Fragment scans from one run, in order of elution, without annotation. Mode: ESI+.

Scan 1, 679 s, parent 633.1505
tall [>30%]	633.149
short [<10%]	147.059; 168.039; 207.032; 245.017; 268.996; 297.081; 299.064; 302.038; 307.151; 342.022; 355.060; 356.063; 360.017; 371.103; 372.102; 375.102; 375.867; 384.885; 392.851; 397.098; 411.096; 444.027; 575.888; 580.620; 630.184; 631.058; 631.491

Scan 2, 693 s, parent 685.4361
tall [>30%]	685.442
medium [10-30%]	329.158; 332.979
short [<10%]	291.199; 292.154; 375.072; 430.753; 439.192; 465.957; 553.342; 639.028; 641.000

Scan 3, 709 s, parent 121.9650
tall [>30%]	121.965
short [<10%]	80.938; 109.514

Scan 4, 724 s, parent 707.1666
tall [>30%]	707.171
short [<10%]	168.038; 191.004; 211.046; 223.056; 225.055; 227.020; 235.948; 242.977; 265.029; 299.060; 301.053; 357.076; 359.039; 360.021; 361.029; 372.101; 400.849; 429.294; 441.305; 446.168; 447.124; 495.026; 510.776; 539.278; 548.894; 569.314; 571.641

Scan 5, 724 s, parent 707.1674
tall [>30%]	707.167
medium [10-30%]	373.097
short [<10%]	90.977; 147.051; 184.887; 191.001; 222.196; 223.062; 226.039; 229.023; 249.107; 258.967; 297.084; 338.137; 343.008; 374.101; 375.095; 413.880; 430.094; 447.099; 500.066; 505.091; 507.264; 513.223; 519.275; 608.645; 704.213; 705.537

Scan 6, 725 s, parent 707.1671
tall [>30%]	707.165
short [<10%]	113.058; 125.020; 173.991; 213.099; 216.001; 224.027; 250.071; 261.217; 283.048; 285.010; 286.007; 289.936; 297.077; 298.077; 298.820; 299.062; 322.013; 356.065; 357.061; 371.106; 373.094; 374.108; 375.076; 416.289; 447.122; 543.767; 698.798

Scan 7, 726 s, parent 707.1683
tall [>30%]	707.169
short [<10%]	145.936; 167.057; 181.119; 215.997; 226.042; 227.085; 227.970; 264.988; 285.011; 297.078; 298.088; 324.996; 357.076; 361.032; 431.090; 438.827; 447.128; 450.118; 455.816; 528.784; 537.405; 552.842; 556.935; 577.519; 579.956; 670.859; 705.440

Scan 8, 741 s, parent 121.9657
tall [>30%]	121.966
short [<10%]	105.954; 116.973

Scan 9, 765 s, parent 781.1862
tall [>30%]	781.185
medium [10-30%]	299.061; 372.098; 373.101
short [<10%]	125.067; 137.056; 193.010; 207.043; 225.059; 226.043; 227.036; 283.032; 289.007; 301.063; 313.115; 342.780; 355.072; 357.077; 360.062; 361.025; 371.103; 375.093; 429.068; 432.093; 446.113; 447.115; 505.034; 699.731

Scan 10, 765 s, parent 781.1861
tall [>30%]	781.187
short [<10%]	166.076; 178.983; 184.889; 209.027; 223.063; 224.064; 225.054; 228.025; 281.055; 285.013; 286.009; 287.003; 297.083; 299.065; 355.066; 356.070; 361.009; 371.099; 372.098; 373.102; 374.094; 430.091; 447.126; 521.133; 600.779; 758.251; 779.480

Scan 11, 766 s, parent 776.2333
tall [>30%]	167.053; 223.063; 225.043; 281.047; 285.006; 299.058; 355.065; 371.099; 430.080; 503.124; 519.145
medium [10-30%]	224.064; 226.047; 229.003; 234.079; 265.008; 268.991; 283.036; 297.083; 300.069; 301.062; 356.073; 359.016; 372.127; 373.099; 433.089; 445.125; 505.112

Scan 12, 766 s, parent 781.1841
tall [>30%]	781.181
medium [10-30%]	301.055; 355.074
short [<10%]	134.012; 223.052; 269.017; 283.028; 284.030; 299.055; 300.057; 359.035; 371.099; 372.086; 373.075; 373.135; 374.099; 432.086; 445.111; 447.117; 504.115; 506.099; 507.092; 575.794; 599.704; 653.654; 693.998; 777.554; 778.232

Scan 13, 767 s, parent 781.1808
tall [>30%]	781.192
medium [10-30%]	227.044; 355.066; 373.095; 390.978; 402.732; 565.708; 589.533; 617.007; 745.548; 764.094; 778.431
short [<10%]	173.985; 273.915; 281.062; 285.008; 297.082; 327.220; 337.123; 341.305; 351.131; 366.153; 429.090; 524.930; 686.555; 728.166; 777.156; 777.502

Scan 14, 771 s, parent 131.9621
tall [>30%]	121.966
medium [10-30%]	131.964

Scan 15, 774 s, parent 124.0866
tall [>30%]	124.087
short [<10%]	105.950

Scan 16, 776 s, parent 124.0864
tall [>30%]	124.087
short [<10%]	110.942

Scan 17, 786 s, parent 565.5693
tall [>30%]	282.280; 310.315; 327.338; 565.573
medium [10-30%]	281.298; 283.294; 299.304; 311.319
short [<10%]	123.117; 125.135; 229.113; 237.145; 241.044; 253.108; 258.096; 267.119; 268.110; 277.183; 300.312; 309.321; 323.151; 328.358; 331.959; 336.053; 354.947; 402.747; 410.804; 429.846

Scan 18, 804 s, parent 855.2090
tall [>30%]	371.100; 855.204
medium [10-30%]	223.065; 267.000; 285.011; 301.063; 355.069; 356.070; 357.065; 372.101; 373.105; 445.122; 446.119; 447.119
short [<10%]	149.048; 224.065; 225.043; 251.969; 268.993; 281.047; 286.010; 299.055; 300.070; 374.093; 429.086; 431.086; 449.112; 504.107

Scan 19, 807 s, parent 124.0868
tall [>30%]	124.087
short [<10%]	83.062

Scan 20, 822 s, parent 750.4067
tall [>30%]	709.384; 710.387; 711.385
medium [10-30%]	712.393
short [<10%]	449.147; 693.350; 694.357

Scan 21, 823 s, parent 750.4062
tall [>30%]	709.382; 710.384; 711.382
short [<10%]	471.147; 693.349; 712.383; 713.374

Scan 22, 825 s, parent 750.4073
tall [>30%]	709.382; 710.383; 711.380
medium [10-30%]	712.382
short [<10%]	331.147; 693.349; 694.350

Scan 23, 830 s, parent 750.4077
tall [>30%]	709.380; 710.382; 711.380
medium [10-30%]	712.383
short [<10%]	693.352; 694.358

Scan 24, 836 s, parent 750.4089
tall [>30%]	709.382; 710.386; 711.376
medium [10-30%]	712.383
short [<10%]	219.089; 631.426; 693.342; 695.352; 709.471

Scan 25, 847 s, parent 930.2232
tall [>30%]	930.222
medium [10-30%]	298.079; 300.064; 355.078; 356.065; 373.104; 431.085; 445.120
short [<10%]	91.057; 149.045; 178.061; 283.056; 285.029; 299.072; 301.043; 324.984; 341.017; 359.031; 371.098; 372.108; 374.093; 374.114; 433.071; 446.112; 447.139; 569.861; 594.155; 595.883

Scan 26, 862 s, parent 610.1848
tall [>30%]	299.062; 355.068
medium [10-30%]	203.127; 207.030; 221.083; 225.041; 239.093; 252.974; 281.053; 285.007; 300.011; 300.066; 344.976; 358.048; 371.078; 402.983; 403.985; 416.032; 419.005; 438.943; 519.159; 523.811; 607.304; 607.460
short [<10%]	91.058; 149.063; 167.061; 568.447

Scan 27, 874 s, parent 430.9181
tall [>30%]	226.953
medium [10-30%]	158.963; 202.909
short [<10%]	185.882; 294.947; 296.248; 317.863; 429.202

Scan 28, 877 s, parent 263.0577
tall [>30%]	144.985; 181.005; 182.999; 204.021
medium [10-30%]	121.968; 123.970; 142.123; 146.981; 162.996; 182.006; 190.998; 205.024; 206.014; 221.025; 222.020
short [<10%]	131.960; 139.973; 162.899; 191.995; 221.162

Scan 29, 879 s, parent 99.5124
tall [>30%]	97.010
medium [10-30%]	78.999; 88.005; 98.007
short [<10%]	79.998; 89.005; 90.004; 93.003

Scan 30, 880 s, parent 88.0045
tall [>30%]	77.499; 86.424; 88.004

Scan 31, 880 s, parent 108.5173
tall [>30%]	98.014
medium [10-30%]	78.999; 85.050
short [<10%]	76.943; 88.004; 96.005; 97.007; 100.937; 106.017

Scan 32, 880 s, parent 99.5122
tall [>30%]	88.004; 97.009
medium [10-30%]	89.002; 98.006

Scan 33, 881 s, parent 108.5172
tall [>30%]	87.003; 96.009; 98.014
medium [10-30%]	80.933; 85.001; 86.006; 97.008
short [<10%]	94.088; 98.936; 104.105; 105.012

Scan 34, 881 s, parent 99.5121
tall [>30%]	97.009
medium [10-30%]	87.003; 88.005; 98.007
short [<10%]	78.998; 89.001; 96.007

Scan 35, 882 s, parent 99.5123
tall [>30%]	87.004; 96.009; 97.009
medium [10-30%]	78.997; 88.005; 98.007
short [<10%]	77.996; 79.996; 88.023; 89.003

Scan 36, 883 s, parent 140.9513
tall [>30%]	140.951
medium [10-30%]	98.976; 113.963
short [<10%]	74.954; 82.023; 88.953; 95.971; 97.980; 100.948; 102.946; 110.066; 115.963; 116.986; 117.957; 118.943; 126.937; 126.966; 128.963; 129.963; 130.966; 131.953; 131.975; 134.996

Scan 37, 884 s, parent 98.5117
tall [>30%]	87.003; 96.009; 97.011
medium [10-30%]	77.997; 88.005

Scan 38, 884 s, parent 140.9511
tall [>30%]	140.951
medium [10-30%]	96.970; 98.975; 116.988; 129.952
short [<10%]	84.969; 97.966; 98.897; 100.945; 102.953; 106.942; 108.949; 111.951; 113.968; 117.942; 117.976; 118.939; 119.956; 120.961; 126.965; 128.948; 128.977; 130.970; 131.946; 132.970; 133.935; 134.997; 136.008

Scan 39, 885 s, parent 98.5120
tall [>30%]	87.004; 96.009
medium [10-30%]	97.012
short [<10%]	77.996; 86.005

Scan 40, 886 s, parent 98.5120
tall [>30%]	87.004; 96.009
medium [10-30%]	97.009
short [<10%]	77.998; 88.005

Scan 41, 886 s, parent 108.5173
tall [>30%]	87.004; 96.009
medium [10-30%]	77.998; 106.029
short [<10%]	85.051; 86.006; 95.011; 97.008; 99.946; 105.019

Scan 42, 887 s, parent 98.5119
tall [>30%]	87.005; 96.010; 97.009
medium [10-30%]	77.998
short [<10%]	79.019; 80.879; 86.006; 88.005; 88.019

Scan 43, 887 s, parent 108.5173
tall [>30%]	87.004; 96.009
medium [10-30%]	86.005; 97.027; 105.015
short [<10%]	77.001; 77.998; 85.008; 93.957; 95.012; 95.035; 106.012; 106.033; 107.017

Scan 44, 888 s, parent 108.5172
tall [>30%]	87.003; 96.009
medium [10-30%]	77.998; 97.026; 98.015
short [<10%]	77.000; 86.008; 95.011; 97.991; 106.034

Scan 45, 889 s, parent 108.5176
tall [>30%]	87.004; 96.009; 99.946; 105.012
medium [10-30%]	77.995; 86.007; 106.032
short [<10%]	78.107; 85.057; 90.944; 97.024

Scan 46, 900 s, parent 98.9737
tall [>30%]	87.004
medium [10-30%]	77.998; 90.946; 96.010
short [<10%]	97.007

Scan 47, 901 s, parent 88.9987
tall [>30%]	78.000; 87.005
short [<10%]	79.327; 86.005

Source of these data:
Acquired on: maXis 4G
Study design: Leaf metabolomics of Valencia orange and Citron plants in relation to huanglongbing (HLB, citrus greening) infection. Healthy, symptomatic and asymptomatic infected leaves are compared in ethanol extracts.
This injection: run type: blank
Data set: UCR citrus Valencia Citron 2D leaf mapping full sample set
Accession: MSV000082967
